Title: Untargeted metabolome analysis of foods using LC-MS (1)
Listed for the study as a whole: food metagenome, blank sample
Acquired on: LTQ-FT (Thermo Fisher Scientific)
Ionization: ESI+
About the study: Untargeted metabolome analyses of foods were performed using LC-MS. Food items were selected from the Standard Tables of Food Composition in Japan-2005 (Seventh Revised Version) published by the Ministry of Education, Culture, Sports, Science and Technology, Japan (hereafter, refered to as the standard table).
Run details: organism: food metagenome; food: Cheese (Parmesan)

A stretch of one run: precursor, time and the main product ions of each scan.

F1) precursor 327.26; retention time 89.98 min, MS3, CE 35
idx	m/z	height
1	98.5438	50
2	99.2629	170
3	126.7802	91
4	137.4363	142
5	155.0010	999
6	229.0249	50

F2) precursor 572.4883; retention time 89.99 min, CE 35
idx	m/z	height
1	299.2459	217
2	313.1558	44
3	327.3158	694
4	355.3986	228
5	383.3688	310
6	387.4444	63
7	411.4409	209
8	438.8974	67
9	439.5212	999
10	467.0743	37
11	496.8549	22
12	499.9036	31
13	554.2762	231

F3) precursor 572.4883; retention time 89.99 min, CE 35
idx	m/z	height
1	299.3043	221
2	327.2501	626
3	328.2888	201
4	355.3514	185
5	375.3134	23
6	383.3774	404
7	384.4619	161
8	388.4390	32
9	411.3307	202
10	412.4201	60
11	439.4050	999
12	440.5367	473
13	467.5327	22
14	555.1951	81

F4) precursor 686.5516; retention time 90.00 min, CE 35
idx	m/z	height
1	258.9398	174
2	338.7895	164
3	355.3634	999
4	383.3687	668
5	398.4207	181
6	409.2308	364
7	427.7144	233
8	430.2317	215
9	461.1690	254
10	521.4810	369
11	536.9200	174
12	538.5606	163
13	549.6129	879
14	565.7719	349
15	566.5208	404
16	619.0728	188
17	655.0908	215
18	677.7222	187

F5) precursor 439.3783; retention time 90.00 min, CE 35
idx	m/z	height
1	136.8646	214
2	151.0813	104
3	155.0327	214
4	183.0028	213
5	193.1388	48
6	211.1528	411
7	221.1536	96
8	229.1277	42
9	265.2855	61
10	281.0611	44
11	285.0471	300
12	322.0135	79
13	362.6810	63
14	364.8431	128
15	376.3600	33
16	383.3634	505
17	398.2679	61
18	421.3605	999

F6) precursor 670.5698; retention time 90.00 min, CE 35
idx	m/z	height
1	355.2908	221
2	383.2507	198
3	391.6802	83
4	397.4504	654
5	437.1207	117
6	477.4837	61
7	537.3959	499
8	565.6097	999
9	652.3672	293
10	653.2050	429

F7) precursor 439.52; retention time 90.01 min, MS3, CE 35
idx	m/z	height
1	137.1246	61
2	151.3893	35
3	154.9399	999
4	164.7773	28
5	183.1098	522
6	193.0905	65
7	210.9528	616
8	239.2747	334
9	311.8655	62
10	313.3374	33

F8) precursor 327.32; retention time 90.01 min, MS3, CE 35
idx	m/z	height
1	94.9633	307
2	98.9647	264
3	127.0093	139
4	154.9693	999
5	183.3252	101
6	226.6597	68

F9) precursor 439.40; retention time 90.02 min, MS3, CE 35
idx	m/z	height
1	126.8502	188
2	137.0619	248
3	150.7208	135
4	155.1980	939
5	183.0773	679
6	211.0481	999
7	286.6051	242

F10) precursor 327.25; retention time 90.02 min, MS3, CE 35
idx	m/z	height
1	99.0114	74
2	108.8184	41
3	126.9375	31
4	136.9255	219
5	155.0593	999

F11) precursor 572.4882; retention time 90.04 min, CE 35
idx	m/z	height
1	299.2339	191
2	327.3632	636
3	355.3780	152
4	383.4313	300
5	387.3997	80
6	411.4520	227
7	439.4325	999
8	467.3505	61
9	554.2859	167

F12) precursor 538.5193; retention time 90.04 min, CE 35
idx	m/z	height
1	184.1646	21
2	329.3010	24
3	519.8981	48
4	520.5136	999
